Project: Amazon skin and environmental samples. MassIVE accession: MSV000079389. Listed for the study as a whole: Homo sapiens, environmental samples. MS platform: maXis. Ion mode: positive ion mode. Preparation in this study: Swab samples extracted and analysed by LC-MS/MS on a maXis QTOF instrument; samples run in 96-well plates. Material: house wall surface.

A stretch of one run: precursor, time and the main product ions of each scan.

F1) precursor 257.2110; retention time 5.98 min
81.069 58
93.071 43
95.086 79
109.098 63
109.117 26
111.116 31
119.082 27
123.114 49
137.133 61
139.108 29
141.089 28
150.142 31
169.115 29
181.158 42
193.196 47
195.183 26
203.180 71
221.189 75
222.192 39
241.178 27
253.119 30
257.209 100

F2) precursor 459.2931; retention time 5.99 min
133.093 4
147.115 6
159.118 5
167.103 4
169.105 7
173.130 5
183.117 5
217.147 6
245.227 4
313.215 6
323.207 7
407.337 5
421.304 6
439.294 5
439.341 6
441.337 8
442.309 4
443.294 8
443.347 7
444.348 7
457.286 6
459.292 100

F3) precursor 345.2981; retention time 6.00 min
93.068 45
95.084 56
109.101 48
111.115 100
119.085 59
137.138 63
139.110 72
151.111 50
165.125 63
167.179 47
178.178 48
197.160 60
207.089 43
209.191 62
231.218 44
235.208 72
291.267 50
292.278 62
307.263 51
326.269 88
327.193 80
327.287 91

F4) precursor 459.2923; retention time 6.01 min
95.084 7
133.101 10
149.135 9
171.105 8
185.096 14
213.157 9
258.924 8
263.233 16
273.152 10
280.237 9
283.171 7
307.222 8
355.281 9
407.328 8
423.274 12
423.311 14
439.284 8
441.337 8
442.298 8
443.295 11
457.294 13
459.292 100

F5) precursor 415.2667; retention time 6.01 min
107.084 22
119.085 17
123.104 16
143.075 27
157.101 17
170.101 15
193.150 15
209.130 17
212.108 16
215.136 15
227.125 17
229.128 16
243.116 20
244.210 15
271.214 15
299.236 22
334.171 18
388.222 15
396.309 30
397.303 22
399.259 19
415.266 100

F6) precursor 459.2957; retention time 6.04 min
99.050 19
105.073 17
109.101 21
111.045 17
140.111 16
147.116 25
163.146 20
193.126 15
211.136 18
263.126 17
271.123 19
289.178 16
299.259 16
329.189 18
343.226 16
423.303 21
424.302 20
441.313 25
443.336 17
457.279 19
457.334 30
459.295 100

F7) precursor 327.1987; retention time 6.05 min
91.053 14
93.069 18
111.114 14
121.098 15
133.104 9
147.117 10
155.068 13
159.010 10
177.091 9
185.134 9
251.202 9
266.208 10
291.200 11
291.270 11
293.247 14
299.181 11
308.264 9
309.186 14
309.212 11
309.251 12
311.260 14
327.202 100

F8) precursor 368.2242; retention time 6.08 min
85.103 7
91.053 36
119.084 8
133.097 10
147.114 11
159.013 10
171.006 12
185.027 9
213.052 8
277.215 16
293.207 11
309.187 10
327.197 92
328.201 23
329.198 12
345.210 100
346.212 13
347.212 13
349.237 9
349.262 7
351.249 20
352.252 9

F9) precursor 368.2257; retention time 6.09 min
91.053 26
105.069 7
117.068 5
121.100 5
124.121 4
141.000 9
151.114 6
159.009 6
171.013 9
185.027 12
195.048 5
199.041 5
213.064 5
229.187 5
293.212 7
327.199 100
328.201 21
345.209 63
346.212 21
347.210 8
351.252 9
351.299 5

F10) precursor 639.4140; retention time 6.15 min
101.061 54
135.123 41
147.119 47
183.140 44
187.098 56
227.077 42
233.157 39
267.176 40
271.148 53
278.163 43
304.178 43
368.705 42
413.337 52
431.344 48
441.334 44
449.308 45
461.354 42
605.390 39
621.413 52
623.388 57
637.384 100
639.422 67

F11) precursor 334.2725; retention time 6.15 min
85.100 32
97.101 32
100.088 31
109.100 31
133.085 47
135.090 37
136.118 68
139.082 39
145.121 100
151.098 49
153.126 31
175.098 33
181.152 43
205.128 31
209.079 33
226.159 37
238.230 48
245.168 34
256.228 34
258.186 36
280.138 35
301.704 32

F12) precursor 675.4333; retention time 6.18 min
175.146 37
189.117 31
217.106 30
217.147 33
239.179 30
297.186 33
323.193 33
349.181 100
351.193 31
423.313 47
427.331 30
433.319 33
451.318 30
471.350 36
513.338 33
621.416 33
639.418 49
655.406 46
656.420 34
657.435 70
673.391 32
673.434 97

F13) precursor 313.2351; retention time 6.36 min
81.072 2
85.064 3
93.069 3
95.083 4
109.100 3
123.044 3
127.112 4
135.111 3
142.090 2
163.150 4
195.170 3
209.093 3
211.079 3
276.251 3
277.219 3
284.176 3
286.261 3
295.186 5
295.224 7
311.222 7
311.696 3
313.236 100

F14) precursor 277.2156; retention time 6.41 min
81.070 22
95.086 47
99.080 20
107.083 26
109.105 22
111.080 20
113.061 23
121.100 28
127.079 19
137.094 18
149.019 19
161.096 26
167.110 19
171.119 19
179.147 26
207.143 18
217.149 21
221.117 38
235.170 19
258.237 21
259.206 24
277.216 100

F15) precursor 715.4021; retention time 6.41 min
107.087 8
113.090 8
143.106 9
171.105 17
213.110 12
227.125 9
243.128 10
251.134 7
293.211 9
399.250 8
401.214 10
415.237 8
455.374 100
456.375 33
457.377 11
555.290 17
693.406 9
695.429 8
699.453 8
712.410 8
713.438 19
715.410 17

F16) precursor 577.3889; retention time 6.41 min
87.046 8
89.057 9
135.086 8
149.024 19
161.093 11
193.047 23
197.114 9
203.148 8
203.176 8
219.065 10
249.142 12
271.152 9
283.198 10
311.222 12
385.091 34
397.337 8
533.104 11
557.347 10
559.364 10
563.373 13
575.320 13
577.389 100

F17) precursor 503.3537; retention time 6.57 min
89.062 7
107.087 11
109.107 6
131.091 7
163.107 6
171.123 6
201.148 10
231.117 6
315.237 7
343.253 18
344.248 7
379.158 11
415.185 10
433.196 16
451.193 6
456.205 9
469.327 8
483.329 11
485.346 14
487.354 7
501.347 7
503.353 100

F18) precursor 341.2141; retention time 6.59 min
91.055 66
93.068 31
95.083 32
107.085 41
137.135 37
151.152 36
165.091 40
171.015 37
171.115 46
185.027 64
195.047 44
199.046 51
226.150 33
263.236 42
287.233 35
298.302 33
301.142 73
302.147 37
305.248 43
321.237 45
323.257 61
341.217 100

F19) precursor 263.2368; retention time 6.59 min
81.074 29
95.084 35
105.073 20
107.083 25
109.104 35
121.066 25
121.101 27
135.116 23
148.117 26
151.101 27
157.158 23
163.150 24
175.142 23
176.156 29
189.113 21
193.164 29
207.178 24
219.099 22
235.110 22
245.125 20
245.231 43
263.235 100

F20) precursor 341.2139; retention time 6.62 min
91.055 8
105.071 5
107.051 7
119.085 5
137.132 5
171.009 9
197.152 5
199.043 5
232.045 5
243.183 5
251.074 5
299.161 6
301.142 100
302.145 21
305.250 12
312.191 5
321.239 7
322.270 6
323.258 21
339.251 5
339.293 7
341.218 15

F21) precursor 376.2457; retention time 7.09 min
89.059 7
93.069 9
95.088 9
99.042 7
109.105 7
137.104 7
163.143 7
201.111 7
206.197 7
217.203 8
219.176 7
239.151 8
253.196 9
261.130 7
264.118 10
302.215 7
318.252 8
319.277 12
339.282 11
342.222 7
342.292 7
376.246 100

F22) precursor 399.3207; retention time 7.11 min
95.086 46
107.085 64
111.118 53
121.100 53
133.101 51
135.118 55
147.118 40
149.132 48
159.116 41
161.135 50
175.152 40
189.166 38
191.178 100
195.135 81
203.174 51
207.138 46
209.154 48
275.201 41
299.164 36
382.320 38
397.291 55
397.333 42

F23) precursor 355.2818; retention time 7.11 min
79.058 7
117.074 7
119.083 8
121.072 8
153.122 7
172.096 7
173.135 9
191.183 6
200.125 13
205.191 7
247.208 8
264.233 7
281.250 9
291.273 8
293.184 8
331.307 6
337.274 6
337.317 6
338.272 8
339.274 11
343.705 8
355.283 100

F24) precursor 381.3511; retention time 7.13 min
95.085 20
107.083 41
111.119 29
121.103 17
129.066 20
133.086 26
133.101 20
145.100 52
159.110 20
195.116 18
223.123 17
227.135 26
232.093 17
319.078 19
341.215 17
345.244 17
348.287 16
363.313 35
375.165 20
379.245 28
379.319 21
381.348 100

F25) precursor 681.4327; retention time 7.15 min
97.102 3
110.104 3
171.862 3
175.116 4
181.112 3
227.128 4
231.086 3
243.134 3
311.198 3
349.270 3
351.292 3
367.226 3
415.235 3
493.331 4
494.347 3
495.325 4
496.336 3
625.434 4
661.471 5
678.399 6
679.412 15
681.435 100

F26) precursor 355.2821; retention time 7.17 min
76.037 10
97.103 10
99.062 14
119.091 20
135.116 10
154.987 10
157.083 15
183.103 16
193.158 11
245.228 17
251.144 11
263.234 11
264.240 15
318.272 10
319.267 14
333.655 11
335.280 15
336.292 14
344.203 10
353.309 11
353.351 15
355.282 100

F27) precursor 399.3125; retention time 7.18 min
125.006 7
128.140 7
147.118 11
149.128 7
159.118 7
173.122 9
186.096 8
191.189 13
213.187 7
217.191 7
226.174 9
235.208 7
349.174 7
363.328 10
364.287 7
381.320 10
381.345 9
392.729 7
397.229 12
397.298 8
397.343 8
399.308 100

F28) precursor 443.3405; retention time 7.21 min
95.083 16
121.098 24
123.115 14
149.135 13
163.145 13
165.162 13
171.120 17
187.156 14
203.177 23
221.133 15
389.344 15
407.350 17
409.340 14
423.330 14
425.303 18
425.333 37
425.374 15
427.313 19
427.356 15
441.335 23
441.344 24
443.337 100

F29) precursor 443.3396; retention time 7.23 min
81.072 7
95.087 8
97.061 9
97.101 17
119.083 9
125.093 8
125.137 7
175.110 10
189.170 10
191.175 7
209.192 8
213.165 8
281.168 8
297.218 7
299.262 9
407.322 8
423.305 8
423.366 7
425.333 15
427.352 14
441.333 16
443.340 100

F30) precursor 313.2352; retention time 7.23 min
76.075 10
105.069 20
107.086 12
111.116 10
113.095 10
121.101 11
133.102 10
135.126 13
145.097 12
151.148 13
155.114 11
171.116 11
179.144 11
189.162 11
215.179 11
244.108 10
251.207 12
259.241 11
275.207 13
277.257 15
295.259 20
313.238 100

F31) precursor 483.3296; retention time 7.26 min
89.062 7
147.115 12
185.093 10
186.115 11
187.087 8
191.174 7
223.147 7
271.227 8
277.209 7
309.161 8
407.330 8
425.286 8
445.351 7
449.359 10
463.333 10
465.374 7
467.310 8
467.351 8
467.369 8
469.333 13
481.332 8
483.331 100

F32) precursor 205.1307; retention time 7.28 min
88.075 30
130.082 25
144.105 22
146.100 20
149.029 27
164.094 24
166.989 28
177.109 20
178.128 47
186.110 20
191.070 19
196.132 23
205.134 100

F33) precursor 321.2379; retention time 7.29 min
81.071 27
82.029 27
89.057 18
125.062 23
137.085 20
165.129 19
169.121 23
177.169 21
183.142 18
224.205 20
237.222 22
239.102 18
244.170 25
247.149 20
252.090 21
261.259 19
270.161 22
280.266 24
299.193 19
301.139 19
302.143 24
321.238 100

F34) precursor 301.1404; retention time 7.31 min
101.027 17
109.068 17
109.102 17
112.122 16
123.118 19
137.132 16
139.108 16
147.118 15
153.093 15
154.095 16
157.093 16
171.128 18
175.148 15
189.162 17
195.120 19
217.162 18
239.245 21
245.240 21
246.237 21
255.196 18
263.247 36
301.138 100

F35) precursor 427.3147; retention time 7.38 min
95.053 48
97.105 44
123.082 44
133.079 44
173.095 60
215.183 65
223.120 47
255.205 68
260.212 47
271.168 53
272.157 47
285.178 69
329.289 61
383.370 45
393.345 45
409.310 89
410.318 80
411.287 50
411.328 62
411.361 71
425.257 95
425.335 100

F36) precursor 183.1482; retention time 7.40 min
85.067 27
105.034 34
106.035 21
109.093 17
116.969 17
123.084 22
125.064 31
125.108 23
126.051 22
127.978 19
137.101 30
140.081 5
147.009 18
155.029 22
155.101 7
156.137 100
157.143 48
165.091 21
167.107 20
168.080 15
171.055 33
183.147 71

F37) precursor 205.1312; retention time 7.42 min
101.058 15
140.114 18
149.021 3
175.991 9
177.143 9
178.119 41
189.132 17
193.878 6
203.151 19
205.130 100

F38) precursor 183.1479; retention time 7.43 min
91.051 9
95.057 12
105.032 16
107.084 13
108.964 20
127.075 15
137.099 14
139.115 11
140.100 19
140.993 10
141.950 10
147.084 11
155.081 15
156.098 15
156.139 43
161.972 13
165.091 14
166.127 18
166.984 16
167.105 15
169.092 9
183.150 100

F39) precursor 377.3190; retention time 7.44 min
89.053 17
113.135 17
137.097 18
159.117 35
177.124 18
183.122 19
203.143 18
207.140 18
228.178 17
229.216 18
238.165 21
242.127 19
251.180 18
255.030 18
256.264 20
298.254 17
331.303 25
341.332 19
356.189 19
363.328 18
375.300 26
377.317 100

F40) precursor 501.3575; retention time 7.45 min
94.069 23
121.063 32
137.063 20
149.136 37
172.096 19
177.161 20
181.087 28
209.151 33
210.124 19
271.174 27
295.217 21
393.318 21
411.323 44
443.361 19
474.367 19
481.338 35
483.339 22
483.381 27
484.422 20
493.822 19
499.363 100
501.361 69

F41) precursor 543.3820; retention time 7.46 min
117.090 98
151.085 31
157.103 84
175.135 67
181.088 54
186.121 91
189.162 48
215.143 65
228.130 35
251.178 35
291.213 65
389.247 40
447.289 37
483.344 28
505.351 34
506.370 28
507.371 29
525.371 40
540.360 27
540.422 28
541.369 100
543.383 52

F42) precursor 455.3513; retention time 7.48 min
95.086 32
121.098 9
123.117 15
139.112 8
159.115 10
175.149 10
231.210 8
243.213 8
245.225 63
246.228 9
269.225 9
325.289 100
326.293 24
327.290 12
369.317 15
411.329 15
435.327 8
437.341 13
438.345 10
439.355 20
453.337 21
455.347 64

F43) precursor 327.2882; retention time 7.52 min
83.084 37
91.053 31
95.084 63
108.090 36
109.099 32
121.105 47
129.093 33
135.081 32
141.127 39
176.149 31
213.186 35
239.172 37
241.141 39
263.242 35
273.259 50
283.258 33
291.199 33
291.265 47
309.281 34
311.176 33
325.248 33
327.286 100

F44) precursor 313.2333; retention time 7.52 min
83.082 10
97.102 15
121.100 11
123.082 13
125.131 11
133.101 10
159.112 14
173.049 12
173.130 12
181.160 11
193.156 12
239.040 11
239.169 11
241.160 11
243.298 12
261.265 13
270.062 11
276.275 20
286.217 12
297.234 16
311.306 12
313.233 100

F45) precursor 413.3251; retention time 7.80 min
86.097 7
95.084 7
121.102 7
145.101 11
151.111 6
153.087 6
159.121 7
164.152 7
199.153 7
233.160 9
233.185 7
313.274 7
368.179 8
379.339 7
393.352 10
395.350 7
396.307 10
397.348 10
411.238 8
411.315 12
411.363 18
413.323 100

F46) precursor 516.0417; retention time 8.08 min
87.074 18
89.090 59
102.101 19
133.131 82
155.156 19
166.147 19
177.175 57
188.170 19
232.207 28
245.220 27
276.252 28
300.334 20
333.300 26
366.395 19
395.364 43
437.392 20
496.543 23
505.050 19
505.553 19
507.527 100
508.025 44
516.045 51

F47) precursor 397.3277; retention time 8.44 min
83.084 7
88.039 6
114.095 7
123.115 6
125.130 13
133.092 6
152.068 6
171.117 6
189.113 6
199.069 6
207.175 8
211.148 6
224.175 6
239.151 6
241.159 6
293.238 6
294.070 6
359.367 6
361.234 7
395.365 7
395.448 6
397.328 100

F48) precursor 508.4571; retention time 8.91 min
89.058 6
97.100 4
113.135 7
133.086 36
166.096 5
177.113 14
194.773 4
195.120 9
197.225 7
209.122 8
221.140 5
223.161 4
239.148 10
267.155 6
341.341 6
467.343 5
469.340 6
491.430 100
491.560 4
492.431 42
493.433 9
508.453 20

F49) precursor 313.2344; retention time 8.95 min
107.086 4
127.108 5
144.076 4
155.108 4
163.112 5
175.981 3
188.040 4
195.101 4
203.174 4
213.184 2
243.143 3
253.107 3
255.132 4
258.193 4
261.127 4
267.163 3
275.134 3
294.169 4
308.134 5
311.145 5
311.198 5
313.235 100

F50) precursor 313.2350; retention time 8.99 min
105.067 3
165.124 3
175.069 5
186.137 3
207.144 4
212.106 2
223.102 3
251.131 2
255.123 2
258.171 3
279.162 2
282.102 4
292.086 3
293.215 5
294.122 3
295.166 2
308.912 2
311.132 3
311.160 5
311.189 4
313.237 100

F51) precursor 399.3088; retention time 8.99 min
109.103 4
119.081 5
124.090 3
149.128 3
155.081 3
159.120 3
189.168 4
191.186 3
193.200 5
197.038 5
199.074 4
218.112 5
254.101 3
299.164 5
305.967 4
327.212 4
340.268 3
380.390 4
397.245 4
397.335 6
397.364 4
399.308 100

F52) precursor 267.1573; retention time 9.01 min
87.046 3
98.981 4
101.059 8
109.068 4
109.099 3
139.076 3
168.101 4
172.096 9
173.098 4
175.156 3
181.115 3
186.111 22
187.112 11
207.138 3
209.154 3
222.058 3
223.132 4
231.134 3
241.142 3
249.156 6
249.160 10
267.157 100

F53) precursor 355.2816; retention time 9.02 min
81.069 5
115.117 6
168.109 4
174.092 3
186.104 4
199.066 4
229.153 6
239.145 4
274.090 3
282.283 3
289.977 2
297.226 3
309.164 3
324.188 3
332.299 3
336.279 3
337.169 5
338.349 3
353.194 7
353.266 7
353.296 3
355.281 100

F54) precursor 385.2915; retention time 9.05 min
111.116 8
134.090 8
153.092 9
160.969 7
193.129 6
215.069 7
250.109 11
286.120 6
287.194 8
317.090 6
319.008 10
338.339 11
348.265 7
365.320 7
368.259 9
381.403 6
383.199 10
383.244 7
383.273 13
383.319 14
383.390 5
385.294 100

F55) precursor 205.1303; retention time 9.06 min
116.973 11
123.065 10
133.099 7
137.969 12
144.100 17
147.123 10
148.077 10
153.068 6
158.072 13
161.080 11
165.094 15
170.053 15
178.115 21
178.135 12
180.974 11
188.073 14
205.130 100

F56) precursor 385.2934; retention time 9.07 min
123.111 10
128.106 7
170.972 6
175.017 6
189.151 6
191.051 8
209.114 6
213.109 8
225.108 6
229.204 7
267.143 9
315.043 10
338.331 5
340.114 5
366.221 8
381.337 6
382.669 6
383.204 10
383.334 8
383.366 6
383.448 7
385.293 100

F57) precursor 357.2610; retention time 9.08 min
83.084 3
139.113 3
174.137 3
177.116 3
181.121 4
199.131 2
211.145 2
213.045 3
254.212 2
275.164 3
295.295 2
299.155 2
301.180 3
317.182 3
320.989 2
327.727 4
338.347 2
355.144 2
355.196 2
355.279 37
355.369 12
357.260 100

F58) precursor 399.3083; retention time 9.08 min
98.980 4
123.115 3
133.099 3
147.116 3
159.113 3
161.132 3
165.094 3
173.139 3
175.147 3
199.068 3
230.207 3
233.230 3
245.100 3
245.215 3
255.101 3
287.265 3
305.275 3
354.342 3
356.362 3
397.289 4
397.378 4
399.308 100

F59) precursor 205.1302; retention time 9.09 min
89.078 15
101.061 37
107.063 4
130.088 23
136.119 11
145.960 12
148.083 21
162.065 10
164.076 5
164.101 10
178.120 35
187.087 14
188.125 21
205.131 100

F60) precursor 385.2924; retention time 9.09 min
101.071 9
125.057 9
175.132 8
202.135 9
210.231 7
242.069 7
254.108 7
259.203 7
261.037 10
261.211 6
316.966 8
323.158 7
333.968 7
335.310 6
338.350 8
345.215 7
383.171 7
383.202 8
383.243 7
383.271 8
383.309 8
385.293 100

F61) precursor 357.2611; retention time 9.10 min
97.101 3
101.059 2
112.987 3
125.073 2
126.082 2
149.058 2
155.109 4
196.943 3
227.129 2
231.134 2
291.160 2
295.298 3
325.206 3
338.342 2
341.197 2
341.234 2
354.998 2
355.233 2
355.281 42
355.415 2
355.685 3
357.262 100

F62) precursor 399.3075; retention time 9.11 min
97.101 3
101.096 4
121.104 3
123.118 3
139.153 4
147.125 4
149.134 4
161.128 3
163.140 3
199.074 5
254.092 4
257.222 3
262.050 4
295.128 4
299.157 6
337.308 4
353.175 4
353.340 3
360.186 4
397.230 4
397.382 6
399.310 100

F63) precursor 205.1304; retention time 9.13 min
83.059 8
87.043 9
101.060 6
111.064 5
118.982 10
119.090 5
130.086 12
144.105 21
146.068 7
148.089 10
149.022 10
162.904 7
163.090 4
164.084 5
169.090 6
178.121 9
178.206 3
181.981 3
186.110 5
187.095 6
188.065 6
205.131 100
